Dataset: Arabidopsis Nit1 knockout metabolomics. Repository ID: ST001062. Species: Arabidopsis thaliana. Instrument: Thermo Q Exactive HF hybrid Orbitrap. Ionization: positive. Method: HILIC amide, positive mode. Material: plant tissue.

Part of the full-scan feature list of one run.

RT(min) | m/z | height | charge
3.90 | 163.0755 | 2.2e6 | -
3.92 | 257.1499 | 1.4e6 | 1
3.96 | 365.1212 | 3.6e6 | 1
3.97 | 104.1071 | 2.8e6 | -
3.97 | 118.0653 | 2.2e6 | -
3.97 | 381.0952 | 1.7e6 | -
3.97 | 161.0599 | 1.7e6 | -
3.97 | 113.0598 | 1.2e6 | -
3.98 | 131.0493 | 7.0e6 | -
4.00 | 131.0493 | 7.9e6 | 1
4.00 | 103.0544 | 2.9e6 | -
4.00 | 164.0789 | 1.7e6 | -
4.00 | 494.2425 | 1.1e6 | 1
4.04 | 127.0391 | 1.5e6 | -
4.04 | 395.1318 | 4.1e6 | 1
4.04 | 411.1057 | 2.7e6 | 1
4.04 | 118.0653 | 2.7e6 | -
4.04 | 323.1639 | 2.3e6 | 1
4.04 | 281.1406 | 1.4e6 | 1
4.10 | 148.0606 | 2.0e6 | 1
4.11 | 162.0551 | 6.7e6 | 1
4.11 | 130.1592 | 1.7e6 | -
4.13 | 88.0758 | 3.7e6 | -
4.14 | 118.0652 | 2.5e6 | -
4.16 | 170.1177 | 5.8e6 | 1
4.16 | 225.0872 | 1.2e6 | 1
4.17 | 314.1812 | 3.2e6 | 1
4.18 | 131.0493 | 4.0e6 | -
4.18 | 188.1283 | 3.1e6 | 1
4.18 | 503.3220 | 2.0e6 | 1
4.18 | 310.1500 | 1.1e6 | 1
4.19 | 189.1276 | 5.0e6 | 1
4.19 | 225.1487 | 1.5e6 | -
4.22 | 118.0652 | 2.1e6 | -
4.23 | 306.1187 | 1.3e6 | -
4.24 | 289.0558 | 3.2e6 | -
4.24 | 204.1420 | 1.5e6 | -
4.25 | 131.0493 | 5.2e6 | -
4.25 | 379.0963 | 1.6e6 | 1
4.25 | 280.1394 | 1.3e6 | -
4.27 | 380.1920 | 6.7e6 | 1
4.27 | 385.1474 | 1.2e6 | 1
4.29 | 127.0391 | 3.0e6 | 1
4.29 | 146.9805 | 2.2e6 | -
4.29 | 144.9823 | 4.8e6 | -
4.29 | 236.1131 | 2.7e6 | -
4.29 | 316.0668 | 2.7e6 | -
4.29 | 130.1592 | 2.0e6 | -
4.29 | 298.0561 | 1.4e6 | 1
4.29 | 323.2584 | 1.3e6 | 1
4.29 | 115.0755 | 1.1e6 | -
4.30 | 131.0493 | 9.3e6 | -
4.30 | 207.1382 | 4.1e6 | 1
4.30 | 243.1230 | 2.6e6 | 1
4.30 | 219.1018 | 2.3e6 | 1
4.30 | 225.1124 | 2.0e6 | 1
4.30 | 261.1337 | 1.6e6 | 1
4.30 | 151.0755 | 1.6e6 | 1
4.30 | 207.1018 | 1.2e6 | 1
4.30 | 381.0950 | 1.2e6 | -
4.31 | 191.1028 | 1.2e6 | -
4.32 | 210.0612 | 1.7e6 | -
4.33 | 540.2447 | 6.2e6 | 1
4.33 | 103.0544 | 4.1e6 | 1
4.33 | 365.1212 | 2.6e6 | 1
4.33 | 118.0653 | 2.3e6 | -
4.33 | 319.1293 | 1.7e6 | -
4.34 | 780.5541 | 1.5e6 | 1
4.36 | 404.2284 | 9.7e6 | 1
4.36 | 289.0922 | 6.6e6 | -
4.36 | 268.1395 | 6.2e6 | 1
4.36 | 161.0599 | 5.4e6 | 1
4.36 | 211.0968 | 4.0e6 | 1
4.36 | 180.0868 | 2.7e6 | 1
4.36 | 164.0789 | 2.1e6 | -
4.36 | 369.1913 | 1.7e6 | 1
4.36 | 284.1131 | 1.4e6 | 1
4.36 | 89.0598 | 1.3e6 | -
4.36 | 133.0649 | 2.2e6 | 1
4.36 | 291.1740 | 2.1e6 | 1
4.36 | 758.5695 | 1.5e6 | 1
4.36 | 566.1875 | 1.2e6 | 1
4.37 | 756.5544 | 1.7e6 | 1
4.38 | 318.1551 | 2.0e6 | -
4.39 | 291.2361 | 2.2e6 | 1
4.39 | 321.1450 | 4.1e6 | -
4.39 | 395.1318 | 3.8e6 | -
4.39 | 409.1838 | 2.3e6 | 1
4.39 | 411.1057 | 2.0e6 | 1
4.39 | 182.0814 | 1.5e6 | -
4.39 | 508.2037 | 1.3e6 | -
4.46 | 538.2290 | 2.6e6 | 1
4.46 | 137.0590 | 1.5e6 | 1
4.46 | 227.0916 | 1.3e6 | 1
4.48 | 111.0554 | 1.6e6 | -
4.48 | 302.1238 | 1.2e6 | 1
4.49 | 257.1135 | 2.1e6 | 1
4.50 | 492.1507 | 2.7e6 | 1
4.50 | 130.1592 | 2.6e6 | -
4.51 | 100.0758 | 9.9e6 | -
4.52 | 144.0657 | 9.4e6 | 1
4.52 | 126.0551 | 3.9e6 | -
4.53 | 343.1757 | 3.2e6 | 1
4.53 | 348.2022 | 2.1e6 | 1
4.54 | 282.0976 | 1.3e6 | 1
4.57 | 166.0726 | 1.5e6 | 1
4.58 | 130.1592 | 3.3e6 | 1
4.58 | 308.1320 | 1.2e6 | -
4.60 | 100.0758 | 9.4e6 | -
4.60 | 124.0394 | 1.2e6 | -
4.62 | 296.1344 | 8.4e6 | 1
4.62 | 279.1078 | 2.0e6 | -
4.62 | 280.1394 | 2.0e6 | -
4.62 | 117.0548 | 1.8e6 | -
4.62 | 221.1210 | 1.4e6 | 1
4.64 | 284.1708 | 9.7e6 | 1
4.64 | 162.0551 | 4.8e6 | -
4.64 | 138.1279 | 3.7e6 | 1
4.64 | 87.0806 | 3.1e6 | 1
4.64 | 218.1034 | 2.8e6 | 1
4.64 | 378.1765 | 2.4e6 | 1
4.64 | 299.1535 | 2.3e6 | -
4.64 | 478.1240 | 2.3e6 | -
4.64 | 289.1262 | 2.0e6 | 1
4.64 | 379.0963 | 1.8e6 | 1
4.64 | 181.0531 | 1.7e6 | -
4.64 | 361.1974 | 1.4e6 | -
4.64 | 230.1393 | 1.4e6 | -
4.64 | 320.1344 | 1.3e6 | -
4.64 | 180.0868 | 1.3e6 | -
4.64 | 211.1332 | 1.2e6 | 1
4.64 | 294.1188 | 1.2e6 | -
4.65 | 210.0612 | 3.5e6 | 1
4.65 | 99.0442 | 2.2e6 | -
4.65 | 225.1124 | 1.4e6 | 1
4.65 | 85.0285 | 1.2e6 | -
4.66 | 404.1920 | 7.0e6 | 1
4.66 | 145.0497 | 1.6e6 | -
4.68 | 254.1237 | 7.6e6 | 1
4.68 | 99.0442 | 3.3e6 | 1
4.68 | 278.1238 | 1.9e6 | 1
4.68 | 503.3220 | 1.4e6 | 1
4.68 | 237.0972 | 1.2e6 | -
4.69 | 102.1280 | 5.5e6 | -
4.69 | 117.0793 | 2.7e6 | -
4.70 | 102.1279 | 6.3e6 | -
4.71 | 100.0758 | 9.4e6 | -
4.72 | 540.2447 | 3.0e6 | 1
4.72 | 116.0792 | 1.6e6 | -
4.72 | 114.0664 | 1.5e6 | -
4.72 | 219.1018 | 1.2e6 | -
4.72 | 295.0850 | 1.2e6 | -
4.74 | 118.0821 | 6.1e6 | 1
4.74 | 234.1600 | 1.1e6 | -
4.75 | 487.2120 | 1.6e6 | 1
4.75 | 377.1752 | 1.5e6 | -
4.75 | 388.1606 | 1.3e6 | 1
4.75 | 343.2959 | 1.1e6 | 1
4.76 | 399.2170 | 3.9e6 | 1
4.76 | 409.1769 | 1.1e6 | -
4.77 | 124.0395 | 7.2e6 | -
4.77 | 102.1279 | 7.1e6 | -
4.77 | 224.0920 | 2.9e6 | 1
4.77 | 117.0909 | 2.0e6 | -
4.77 | 99.0442 | 1.9e6 | -
4.77 | 306.1009 | 1.4e6 | 1
4.78 | 88.0758 | 4.0e6 | -
4.78 | 142.0864 | 2.9e6 | 1
4.78 | 163.1330 | 2.4e6 | -
4.78 | 293.0991 | 3.4e6 | 1
4.79 | 267.0979 | 5.8e6 | -
4.79 | 538.2289 | 1.8e6 | 1
4.79 | 200.0919 | 1.7e6 | -
4.80 | 305.1210 | 4.4e6 | 1
4.80 | 199.1888 | 1.4e6 | -
4.80 | 328.1970 | 1.1e6 | -
4.81 | 130.0500 | 4.7e6 | -
4.81 | 136.0619 | 4.5e6 | -
4.81 | 373.1286 | 3.3e6 | 1
4.81 | 301.1691 | 3.0e6 | -
4.81 | 366.2127 | 2.8e6 | 1
4.81 | 570.2188 | 2.5e6 | 1
4.81 | 355.1180 | 1.2e6 | -
4.81 | 92.0370 | 1.1e6 | -
4.82 | 103.8155 | 1.5e6 | -
4.82 | 104.3995 | 1.4e6 | -
4.84 | 113.1636 | 7.2e6 | 1
4.85 | 121.0860 | 4.9e6 | -
4.85 | 433.1134 | 4.1e6 | 1
4.85 | 350.1450 | 3.7e6 | 1
4.85 | 171.0653 | 3.4e6 | -
4.85 | 352.1606 | 3.2e6 | -
4.85 | 176.1106 | 3.2e6 | -
4.85 | 204.1420 | 2.5e6 | -
4.85 | 416.4330 | 2.4e6 | -
4.85 | 409.1475 | 1.8e6 | -
4.85 | 102.8210 | 1.7e6 | -
4.85 | 382.1901 | 1.3e6 | -
4.85 | 287.0558 | 1.3e6 | -
4.85 | 418.1347 | 1.1e6 | -
